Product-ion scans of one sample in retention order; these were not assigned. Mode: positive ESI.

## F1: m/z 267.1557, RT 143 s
# mz | rel_int
83.0847 | 8
98.0289 | 5
109.0625 | 6
111.0417 | 6
121.0584 | 8
127.0750 | 6
134.9068 | 6
145.9789 | 8
151.1172 | 12
157.1016 | 11
158.0023 | 7
160.0844 | 6
162.1242 | 7
169.0918 | 5
173.1002 | 7
174.0623 | 6
174.0890 | 5
174.1252 | 7
178.1323 | 6
185.0121 | 5
193.0601 | 6
197.0502 | 10
214.9291 | 7
217.0695 | 7
219.1013 | 6
225.9777 | 6
231.1423 | 10
233.1323 | 6
241.9935 | 5
249.0710 | 7
249.1089 | 7
250.1110 | 6
250.1450 | 6
259.0034 | 7
265.1304 | 5
267.1590 | 100

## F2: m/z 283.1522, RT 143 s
# mz | rel_int
98.9689 | 3
105.0348 | 3
124.0232 | 4
125.0627 | 3
127.0369 | 3
127.0599 | 3
133.0603 | 3
143.0638 | 3
147.0466 | 4
160.9827 | 3
163.1039 | 3
167.0128 | 3
176.0351 | 3
177.0083 | 3
177.1347 | 7
179.0030 | 2
196.0661 | 3
196.1711 | 3
197.0508 | 3
197.1256 | 3
205.1175 | 5
207.0900 | 3
212.0470 | 4
222.0652 | 3
225.1145 | 3
247.0972 | 2
262.9042 | 3
263.1820 | 3
264.0685 | 4
264.0921 | 4
265.1385 | 18
266.1510 | 3
267.1211 | 4
281.1120 | 4
281.1364 | 8
283.1512 | 100

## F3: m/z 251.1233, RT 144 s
# mz | rel_int
96.0424 | 7
123.0403 | 7
131.0161 | 7
131.0755 | 9
136.0783 | 9
143.0434 | 5
147.0782 | 6
149.0545 | 7
163.0587 | 5
172.1185 | 6
177.0893 | 19
192.0702 | 9
192.1088 | 10
199.0127 | 6
205.0370 | 8
205.0870 | 19
206.0866 | 5
209.0437 | 7
215.0179 | 11
217.1245 | 6
220.8840 | 6
237.0934 | 12
251.1237 | 100

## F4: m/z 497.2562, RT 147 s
# mz | rel_int
86.0954 | 10
119.0483 | 4
127.0747 | 5
137.0578 | 27
159.0629 | 6
176.0735 | 7
187.1058 | 5
196.9441 | 5
199.0541 | 5
199.1823 | 5
212.0760 | 5
219.0346 | 5
227.1892 | 6
233.0799 | 10
235.0699 | 5
239.1218 | 11
243.0544 | 6
253.1428 | 6
261.1004 | 6
271.0909 | 13
272.1008 | 9
274.1577 | 6
285.1155 | 9
304.1209 | 5
335.0282 | 5
337.0990 | 12
347.1187 | 6
375.0994 | 5
401.1080 | 5
437.2300 | 5
453.2102 | 6
479.2423 | 25
480.2552 | 6
494.1547 | 5
495.2316 | 11
497.2553 | 100

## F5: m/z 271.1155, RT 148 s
# mz | rel_int
109.0650 | 4
123.0766 | 16
131.0839 | 4
142.0754 | 6
149.0614 | 5
149.0928 | 5
159.0786 | 5
160.0871 | 4
162.1337 | 7
164.1109 | 4
167.0728 | 8
175.0724 | 4
177.0252 | 4
181.0460 | 4
181.0740 | 4
198.0670 | 5
202.1272 | 5
205.0842 | 5
207.0990 | 6
210.1230 | 5
211.0075 | 8
219.0974 | 6
220.0479 | 5
223.1235 | 5
229.0134 | 17
234.0752 | 4
235.0869 | 5
237.0530 | 8
247.0318 | 11
249.0259 | 4
250.7354 | 4
252.0947 | 4
254.0121 | 5
254.1450 | 4
265.0378 | 5
271.1159 | 100

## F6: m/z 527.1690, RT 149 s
# mz | rel_int
104.0497 | 6
127.1150 | 8
132.1004 | 6
139.0734 | 7
141.0215 | 6
151.0416 | 6
167.0752 | 7
171.0344 | 6
173.0490 | 6
177.0251 | 6
177.0892 | 6
195.0384 | 10
213.0440 | 29
215.0563 | 5
231.0513 | 30
233.0787 | 10
247.0309 | 5
249.0656 | 22
271.1122 | 10
277.0630 | 11
281.1263 | 8
283.1530 | 9
286.9992 | 6
305.0618 | 6
307.1132 | 7
317.0764 | 8
337.0966 | 7
339.6987 | 6
351.1500 | 9
353.1257 | 8
365.1176 | 6
387.1397 | 7
395.1382 | 7
445.1903 | 6
524.1959 | 8
527.1678 | 100

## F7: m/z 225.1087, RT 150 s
# mz | rel_int
93.0687 | 11
97.0636 | 7
99.0470 | 14
100.0466 | 6
103.0525 | 9
111.0421 | 9
119.0882 | 6
120.0826 | 7
121.0294 | 14
122.1042 | 8
125.0554 | 9
125.0834 | 6
126.0893 | 6
137.1076 | 7
146.0591 | 10
149.0915 | 8
149.1292 | 7
151.1091 | 6
157.0119 | 8
158.0606 | 13
164.0689 | 7
165.0523 | 7
165.1281 | 14
167.0511 | 7
171.1217 | 8
175.0650 | 8
179.0423 | 8
179.1062 | 10
180.0846 | 8
189.0884 | 7
191.0439 | 6
193.9612 | 7
198.0771 | 6
207.1312 | 13
221.0504 | 8
225.1076 | 100

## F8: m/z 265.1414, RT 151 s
# mz | rel_int
95.0414 | 6
97.0258 | 9
105.0361 | 12
109.0985 | 7
125.0554 | 7
131.0821 | 34
134.9439 | 7
138.0577 | 7
148.0838 | 7
163.0234 | 9
165.0213 | 8
166.9948 | 9
171.0426 | 6
179.0009 | 6
179.1110 | 8
180.1405 | 8
185.1074 | 7
188.0487 | 9
189.0902 | 6
191.0689 | 11
194.9818 | 10
196.9836 | 7
202.1053 | 6
203.1135 | 7
207.0950 | 28
208.1032 | 17
213.0387 | 6
231.0647 | 6
231.1134 | 6
241.1026 | 6
247.0314 | 6
247.0827 | 10
249.0982 | 10
249.1547 | 7
262.9601 | 6
265.1423 | 100

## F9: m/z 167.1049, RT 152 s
# mz | rel_int
81.0703 | 13
84.9591 | 44
97.0623 | 7
97.1025 | 7
107.0822 | 15
109.0624 | 17
116.0067 | 9
121.1015 | 13
123.0774 | 5
124.0748 | 11
125.0999 | 6
125.9862 | 7
127.0757 | 5
131.0677 | 7
139.1142 | 7
149.0590 | 6
149.0969 | 25
150.0447 | 6
157.0903 | 6
161.0645 | 7
162.0111 | 13
167.1051 | 100

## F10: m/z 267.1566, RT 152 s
# mz | rel_int
115.0535 | 4
129.0676 | 5
131.0839 | 3
143.0822 | 6
145.0660 | 4
158.0764 | 5
159.0789 | 7
160.0804 | 3
161.0979 | 3
168.0598 | 3
172.1261 | 4
173.0617 | 3
181.0446 | 3
187.0755 | 10
188.0436 | 2
189.0587 | 3
189.0983 | 3
191.1058 | 2
195.0660 | 2
203.0662 | 5
203.1178 | 2
203.2078 | 3
204.0756 | 3
216.0763 | 4
219.0990 | 6
220.1001 | 2
229.1556 | 2
230.1345 | 3
231.1198 | 3
231.1427 | 4
232.1089 | 4
237.1170 | 4
249.1107 | 60
250.1235 | 11
251.1224 | 4
267.1577 | 100

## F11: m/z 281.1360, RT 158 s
# mz | rel_int
81.0602 | 7
93.0679 | 6
100.9899 | 6
103.0524 | 5
106.0410 | 7
107.0467 | 5
108.0421 | 7
124.0478 | 16
124.0846 | 5
139.0331 | 8
145.0522 | 7
159.0822 | 11
162.0964 | 8
165.0913 | 13
169.0006 | 5
169.0679 | 7
169.1154 | 7
177.0553 | 5
177.0880 | 6
181.9324 | 6
183.1095 | 7
187.0616 | 6
203.1527 | 6
209.0886 | 8
217.1220 | 8
221.1125 | 6
223.0919 | 5
225.1099 | 7
228.1125 | 6
237.1069 | 5
247.1319 | 6
252.2657 | 5
265.1435 | 11
275.0853 | 6
279.1278 | 9
281.1353 | 100

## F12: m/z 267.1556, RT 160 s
# mz | rel_int
84.9595 | 2
91.0562 | 3
102.9645 | 2
105.0341 | 2
121.0234 | 2
129.0667 | 2
130.0638 | 2
130.9933 | 2
136.1199 | 2
141.0866 | 3
142.9807 | 2
143.0840 | 2
151.0727 | 4
158.9946 | 2
159.0909 | 2
175.1359 | 2
191.0611 | 2
191.1081 | 2
202.0181 | 2
203.1064 | 2
204.0776 | 2
207.1025 | 2
208.1399 | 3
212.0928 | 2
217.0480 | 2
219.0796 | 2
239.0858 | 2
249.1109 | 12
249.1414 | 3
250.0501 | 2
250.1170 | 4
250.2370 | 3
251.1322 | 2
251.1759 | 3
259.1088 | 4
267.1579 | 100

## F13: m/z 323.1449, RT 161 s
# mz | rel_int
83.0844 | 5
95.0511 | 4
107.0717 | 3
117.0732 | 4
125.0977 | 3
126.0925 | 12
133.0822 | 3
135.0786 | 3
164.0536 | 4
164.0715 | 10
167.0627 | 3
182.0829 | 10
191.0344 | 5
214.1404 | 3
215.1439 | 4
237.0706 | 3
243.1374 | 3
263.1234 | 4
265.0652 | 3
265.1072 | 3
265.1431 | 6
269.1306 | 4
271.0905 | 3
287.0964 | 3
287.1256 | 3
296.0849 | 3
303.1699 | 4
305.1350 | 8
306.1484 | 4
308.1082 | 3
308.1537 | 4
313.0920 | 4
317.0751 | 3
321.1310 | 25
321.1885 | 3
323.1433 | 100

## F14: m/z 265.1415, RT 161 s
# mz | rel_int
81.0685 | 5
97.0987 | 7
120.0784 | 4
125.0980 | 6
130.0678 | 5
135.0821 | 20
137.0941 | 7
142.0953 | 6
148.1158 | 5
149.0833 | 4
151.0370 | 6
153.0507 | 6
153.0864 | 8
165.0396 | 7
179.1102 | 6
181.0848 | 13
182.0924 | 8
183.9103 | 5
192.0402 | 10
194.1121 | 5
194.9720 | 8
195.9746 | 10
200.0862 | 12
203.0684 | 6
208.0889 | 5
214.1913 | 8
219.1442 | 6
230.1436 | 5
230.9152 | 8
235.0645 | 6
237.9962 | 6
247.1374 | 5
249.1129 | 26
251.0653 | 8
262.0367 | 5
265.1421 | 100

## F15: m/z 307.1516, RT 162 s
# mz | rel_int
84.0805 | 7
105.0365 | 7
107.0682 | 7
108.0768 | 12
115.0378 | 7
133.1616 | 8
138.0899 | 10
150.9871 | 10
156.9917 | 7
177.0805 | 7
179.1379 | 7
180.1017 | 10
191.0768 | 7
194.0737 | 8
195.0556 | 7
202.1082 | 8
204.0941 | 10
206.1234 | 10
219.1355 | 10
223.1778 | 10
225.0271 | 10
234.1838 | 7
235.0650 | 8
237.0132 | 7
240.0772 | 8
245.0498 | 9
251.1027 | 7
265.0811 | 20
266.0675 | 12
275.0819 | 9
289.1382 | 7
294.8848 | 11
304.1221 | 7
305.1443 | 12
305.2538 | 9
307.1534 | 100

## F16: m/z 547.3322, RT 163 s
# mz | rel_int
87.0405 | 8
89.0582 | 63
131.0682 | 6
133.0856 | 95
149.1236 | 4
171.0755 | 4
175.0932 | 6
177.1101 | 42
181.0491 | 11
197.1927 | 4
221.1387 | 29
223.1532 | 4
227.1114 | 5
233.0779 | 4
249.1086 | 6
265.1633 | 13
283.1738 | 4
309.1870 | 11
327.2211 | 4
337.1045 | 45
338.1080 | 10
339.0323 | 4
339.1273 | 4
349.1327 | 4
353.0493 | 4
353.2142 | 10
367.1033 | 4
377.0213 | 4
416.2750 | 6
431.9604 | 5
441.2715 | 5
490.3136 | 4
525.9954 | 5
526.9952 | 10
529.2206 | 4
547.3336 | 100

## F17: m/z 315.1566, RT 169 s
# mz | rel_int
105.0318 | 13
149.0592 | 100
150.0625 | 8
315.1563 | 18

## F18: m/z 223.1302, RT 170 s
# mz | rel_int
87.0393 | 4
95.0874 | 4
101.0555 | 7
105.0339 | 4
117.0654 | 3
125.0909 | 3
129.0668 | 4
129.0931 | 5
130.0656 | 3
138.0967 | 3
141.9559 | 4
149.0954 | 6
151.0687 | 4
157.0880 | 4
160.0767 | 5
162.0358 | 6
170.0755 | 4
177.1313 | 5
180.0636 | 4
183.1351 | 3
185.0444 | 3
190.0309 | 5
191.0318 | 3
192.0311 | 3
197.0149 | 5
204.1013 | 3
205.1169 | 5
205.9921 | 3
207.1341 | 6
209.1514 | 3
210.0457 | 5
211.1002 | 5
212.0866 | 6
223.1315 | 100

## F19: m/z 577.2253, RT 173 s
# mz | rel_int
160.9925 | 1
165.1763 | 1
166.0877 | 1
167.0703 | 4
168.0660 | 1
182.0818 | 1
209.1015 | 1
222.1101 | 1
223.0699 | 1
226.9916 | 1
227.1298 | 2
252.1340 | 1
261.1123 | 2
263.1385 | 1
265.0954 | 1
265.1455 | 2
267.1581 | 9
269.1394 | 1
331.1338 | 1
332.1763 | 1
337.1030 | 10
338.0958 | 1
365.1359 | 6
366.1394 | 3
381.0981 | 1
401.1698 | 1
406.1885 | 1
458.0801 | 1
479.1478 | 2
483.1167 | 1
508.1973 | 1
541.2319 | 1
574.2102 | 3
574.7114 | 1
575.2150 | 1
577.2269 | 100

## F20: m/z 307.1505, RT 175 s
# mz | rel_int
82.9097 | 3
105.0311 | 4
121.0659 | 6
124.0736 | 7
136.9984 | 5
144.0211 | 3
145.0478 | 3
148.0705 | 3
153.0674 | 3
157.1006 | 3
164.0625 | 5
166.0844 | 3
166.1337 | 3
174.9922 | 3
182.0841 | 4
187.1285 | 3
194.0590 | 3
201.0458 | 4
223.1450 | 4
236.0880 | 4
238.1269 | 3
241.0567 | 4
257.1024 | 3
263.0995 | 3
281.1006 | 3
283.0352 | 3
285.0541 | 3
287.0289 | 4
287.0541 | 3
289.1442 | 16
290.1479 | 4
291.1011 | 5
291.1534 | 3
305.1287 | 10
305.1626 | 6
307.1536 | 100

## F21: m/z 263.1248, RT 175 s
# mz | rel_int
81.0704 | 8
85.0630 | 11
121.0122 | 10
145.0259 | 9
145.0624 | 18
148.0557 | 12
150.9360 | 8
150.9791 | 8
151.1449 | 9
160.0262 | 11
161.0955 | 9
167.0978 | 10
171.1070 | 14
173.0610 | 14
175.0399 | 14
175.0772 | 12
176.1057 | 12
181.0192 | 11
181.0975 | 8
187.1089 | 9
190.0617 | 11
202.0544 | 10
203.0730 | 9
205.0795 | 14
220.9643 | 9
221.0776 | 12
221.1179 | 13
225.9906 | 10
233.0363 | 8
235.0944 | 13
236.1333 | 11
237.0711 | 8
245.1337 | 15
248.0852 | 13
259.0263 | 9
263.1254 | 100

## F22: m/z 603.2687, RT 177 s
# mz | rel_int
209.0489 | 7
227.0592 | 19
245.0689 | 41
246.0736 | 4
263.0806 | 42
264.0834 | 5
415.1639 | 100
416.1672 | 20
417.1704 | 3
433.1729 | 5

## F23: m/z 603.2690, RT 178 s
# mz | rel_int
209.0486 | 5
227.0594 | 12
245.0699 | 31
263.0800 | 27
415.1642 | 100
416.1675 | 20
417.1665 | 4
433.1763 | 4

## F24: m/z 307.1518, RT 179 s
# mz | rel_int
81.0343 | 2
83.0843 | 1
85.0260 | 1
97.0631 | 1
105.0317 | 1
126.0904 | 4
131.0866 | 1
143.0567 | 1
149.0564 | 1
153.0871 | 1
165.0536 | 2
167.0745 | 2
172.1133 | 1
177.0528 | 1
177.1276 | 1
178.1562 | 1
180.0892 | 1
182.0243 | 1
185.0518 | 1
204.1365 | 1
217.0927 | 2
221.1162 | 2
225.0296 | 1
238.0403 | 1
247.0724 | 2
260.0576 | 2
263.0811 | 2
271.1426 | 1
271.1657 | 1
272.2125 | 1
289.1379 | 4
291.1602 | 2
293.0933 | 1
304.1108 | 2
305.1294 | 3
307.1523 | 100

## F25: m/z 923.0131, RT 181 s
# mz | rel_int
227.9251 | 3
229.9221 | 6
245.9384 | 7
246.9239 | 4
247.9316 | 13
248.9167 | 4
250.9120 | 6
299.9280 | 3
319.9330 | 5
321.9281 | 13
339.9395 | 4
341.9354 | 3
342.9195 | 3
411.9399 | 3
433.9439 | 6
451.9540 | 3
453.9481 | 8
454.9310 | 4
543.9629 | 4
545.9572 | 10
563.9631 | 5
565.9600 | 21
566.9538 | 5
657.9676 | 5
675.9799 | 4
677.9771 | 42
678.9741 | 7
789.9879 | 57
790.9948 | 12
807.9976 | 3
923.0145 | 100

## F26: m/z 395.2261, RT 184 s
# mz | rel_int
80.0532 | 18
87.0420 | 28
89.0582 | 91
90.0617 | 11
102.0669 | 18
131.0660 | 10
133.0869 | 100
141.0966 | 9
144.0772 | 25
155.0001 | 10
165.0913 | 12
166.0916 | 48
175.0683 | 9
177.1083 | 34
180.1005 | 16
181.0481 | 9
188.1053 | 14
192.9818 | 9
210.1146 | 23
217.0809 | 10
221.1368 | 16
224.9362 | 9
233.1387 | 8
243.1517 | 14
265.1641 | 9
287.1740 | 16
297.0952 | 9
303.2014 | 15
337.1040 | 16
342.1974 | 8
362.7251 | 8
384.1898 | 14
384.2343 | 9
392.7877 | 8
393.1366 | 11
393.1790 | 21

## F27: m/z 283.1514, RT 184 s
# mz | rel_int
97.0662 | 7
99.0385 | 5
105.0350 | 15
107.0476 | 6
109.0259 | 6
111.1191 | 11
114.0628 | 5
124.0758 | 6
127.9761 | 6
134.0959 | 6
139.0060 | 5
147.0310 | 6
147.0842 | 6
154.9405 | 5
167.0546 | 5
181.0521 | 5
183.0939 | 6
185.0453 | 5
207.0837 | 5
209.0798 | 6
210.0812 | 6
223.1379 | 9
225.1096 | 7
232.0920 | 7
243.0339 | 8
245.1500 | 5
247.1239 | 7
249.1039 | 12
256.1358 | 5
264.1275 | 6
264.1608 | 5
275.1276 | 6
279.0544 | 11
281.1443 | 6
281.1680 | 14
283.1516 | 100

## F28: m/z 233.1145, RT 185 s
# mz | rel_int
104.0559 | 8
105.0326 | 10
123.0394 | 4
128.0598 | 5
131.0540 | 6
140.9852 | 4
150.9374 | 4
158.0404 | 7
170.0832 | 4
171.1040 | 4
173.0876 | 6
179.0016 | 4
179.1272 | 6
181.0387 | 3
185.0843 | 6
186.9934 | 4
187.0275 | 5
197.0126 | 9
198.0889 | 6
198.1158 | 5
207.0632 | 6
209.0648 | 6
211.1175 | 5
214.1882 | 5
215.1127 | 5
215.1666 | 5
217.1029 | 5
218.0715 | 4
220.0685 | 4
233.1158 | 100

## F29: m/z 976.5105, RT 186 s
# mz | rel_int
121.0657 | 7
122.0991 | 3
127.0401 | 3
128.9535 | 3
135.0795 | 5
141.0733 | 3
145.0475 | 10
156.1029 | 4
161.0938 | 3
161.1292 | 6
163.0574 | 5
198.1437 | 4
255.2087 | 21
256.2104 | 8
269.0868 | 3
273.2259 | 3
365.2825 | 4
413.3036 | 5
430.3308 | 5
434.1023 | 3
435.2746 | 4
454.3268 | 4
497.3574 | 4
503.7328 | 5
755.8153 | 3
869.4525 | 3
880.4623 | 7
898.4818 | 17
899.4757 | 16
916.4957 | 59
917.4941 | 27
918.4890 | 10
938.3862 | 3
958.4810 | 9
959.5181 | 5
976.5126 | 100

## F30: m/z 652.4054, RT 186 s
# mz | rel_int
161.1337 | 5
255.2105 | 12
273.2231 | 2
335.1827 | 2
337.1049 | 70
338.1093 | 13
435.2740 | 4
545.3433 | 5
546.3541 | 3
574.3749 | 8
575.3858 | 3
592.3830 | 32
593.3876 | 10
634.3986 | 9
635.3998 | 2
652.4063 | 100

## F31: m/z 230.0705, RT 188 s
# mz | rel_int
77.0386 | 2
95.0481 | 4
105.0323 | 60
106.0354 | 8
145.0157 | 3
149.0605 | 19
150.0621 | 16
160.9904 | 6
163.0269 | 8
179.0015 | 11
181.0382 | 4
197.0120 | 23
198.0169 | 3
207.0558 | 8
212.1013 | 7
215.0221 | 26
216.0235 | 2
225.0636 | 6
230.0708 | 100

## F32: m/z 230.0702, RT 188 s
# mz | rel_int
95.0483 | 3
105.0327 | 84
106.0355 | 8
149.0586 | 28
150.0628 | 17
160.9911 | 12
163.0269 | 7
179.0033 | 13
181.0369 | 7
197.0122 | 24
198.0146 | 4
207.0541 | 6
212.1019 | 5
215.0224 | 33
216.0231 | 5
225.0661 | 7
230.0705 | 100

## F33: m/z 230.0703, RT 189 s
# mz | rel_int
77.0337 | 3
97.0693 | 2
105.0331 | 69
106.0374 | 12
107.0392 | 4
117.0018 | 3
120.0907 | 2
145.0158 | 5
149.0604 | 21
150.0640 | 39
160.9909 | 7
163.0084 | 2
163.0306 | 4
179.0027 | 13
181.0387 | 5
197.0134 | 21
207.0496 | 4
207.0721 | 3
208.2670 | 2
211.0941 | 5
212.1060 | 3
214.9480 | 3
215.0230 | 32
216.0245 | 4
225.0633 | 9
226.0688 | 3
228.0648 | 3
230.0703 | 100

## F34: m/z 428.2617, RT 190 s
# mz | rel_int
80.0527 | 5
87.0406 | 11
89.0591 | 79
90.0643 | 7
102.0644 | 5
116.0372 | 5
124.0789 | 24
133.0848 | 100
134.0915 | 5
155.0752 | 5
155.0986 | 40
156.1014 | 5
164.0979 | 8
165.0934 | 6
168.1100 | 9
177.1107 | 75
179.1115 | 5
197.1039 | 5
199.1265 | 30
201.1635 | 5
206.1156 | 5
209.0245 | 5
221.1373 | 24
224.1688 | 5
233.0826 | 12
243.1497 | 6
248.0710 | 5
265.1653 | 8
273.0706 | 13
283.1738 | 6
287.1784 | 6
321.0718 | 5
331.1017 | 6
341.1262 | 5
426.2223 | 5
426.2601 | 6

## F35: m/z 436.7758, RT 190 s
# mz | rel_int
80.0535 | 17
89.0582 | 100
102.0662 | 13
133.0872 | 69
155.0874 | 12
164.0917 | 9
166.0931 | 21
168.8983 | 10
177.1135 | 62
185.0832 | 9
188.1037 | 29
199.1299 | 35
221.1355 | 47
225.1085 | 12
225.1451 | 20
230.0632 | 9
233.0762 | 16
238.0369 | 9
238.1047 | 13
243.1215 | 12
243.1512 | 21
272.0639 | 11
282.9850 | 9
283.0226 | 22
283.1570 | 17
284.0233 | 9
305.0523 | 9
309.1825 | 18
319.3025 | 9
337.1069 | 14
337.2188 | 9
350.9810 | 9
361.1003 | 10
428.2618 | 22
435.2251 | 49

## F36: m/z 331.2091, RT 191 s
# mz | rel_int
149.0591 | 100
150.0626 | 6
230.0714 | 4
329.1914 | 10
331.2081 | 89

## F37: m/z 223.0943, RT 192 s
# mz | rel_int
85.0679 | 7
95.0523 | 6
99.0422 | 4
105.0336 | 5
106.0339 | 7
107.0818 | 6
119.0864 | 5
124.0756 | 5
139.9630 | 6
147.1035 | 6
159.1137 | 5
165.1318 | 6
183.0692 | 5
183.1035 | 6
189.1344 | 5
190.0667 | 8
197.0323 | 6
199.0018 | 6
200.9651 | 4
205.1239 | 5
207.0965 | 4
219.0466 | 6
223.0967 | 100

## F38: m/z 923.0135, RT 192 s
# mz | rel_int
175.9873 | 3
185.9484 | 3
227.9265 | 3
229.9214 | 7
232.9226 | 3
245.9378 | 6
247.9331 | 12
248.9154 | 4
250.9115 | 8
256.9654 | 5
259.9344 | 3
299.9274 | 4
319.9325 | 7
320.9177 | 3
321.9296 | 15
339.9395 | 4
341.9359 | 6
411.9413 | 3
431.9471 | 5
433.9445 | 7
451.9510 | 5
453.9480 | 10
454.9328 | 4
543.9654 | 5
545.9576 | 8
563.9631 | 3
565.9630 | 22
566.9479 | 3
655.9730 | 3
657.9697 | 6
675.9803 | 4
677.9764 | 39
678.9814 | 4
789.9902 | 53
790.9910 | 9
923.0115 | 100

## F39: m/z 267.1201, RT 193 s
# mz | rel_int
81.0714 | 3
82.9680 | 3
95.0851 | 4
99.0428 | 5
105.0290 | 4
113.0712 | 4
123.0739 | 4
133.0993 | 4
143.0799 | 5
143.1102 | 5
147.0770 | 4
148.9753 | 4
156.9903 | 4
163.1085 | 7
172.1137 | 3
175.0633 | 5
179.0078 | 4
191.1059 | 4
195.0949 | 5
196.0558 | 5
199.0647 | 4
207.1291 | 4
215.0237 | 4
219.0945 | 4
236.0757 | 5
243.0945 | 5
245.0451 | 7
246.1033 | 7
248.1366 | 5
249.1064 | 5
249.1496 | 11
257.0847 | 5
263.0099 | 4
263.0560 | 18
265.1376 | 11
267.1213 | 100

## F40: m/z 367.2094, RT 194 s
# mz | rel_int
135.0851 | 5
137.0949 | 4
139.0781 | 4
149.0547 | 3
181.0806 | 4
191.1063 | 4
205.1239 | 6
219.0271 | 4
232.0751 | 3
233.0824 | 3
243.1314 | 3
251.1230 | 13
282.0868 | 3
292.0363 | 4
299.0360 | 4
309.1725 | 8
321.1811 | 6
331.0929 | 3
331.1887 | 3
341.1153 | 3
347.1968 | 7
349.1981 | 12
350.1402 | 3
357.1193 | 4
361.1446 | 3
365.1360 | 100
365.1942 | 17
367.2100 | 85

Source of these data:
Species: Homo sapiens
Instrument: maXis
Preparation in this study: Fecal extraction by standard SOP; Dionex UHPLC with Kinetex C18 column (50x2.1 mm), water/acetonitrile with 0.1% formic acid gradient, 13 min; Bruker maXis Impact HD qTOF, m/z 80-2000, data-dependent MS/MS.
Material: feces
Data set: Danone fermentation study
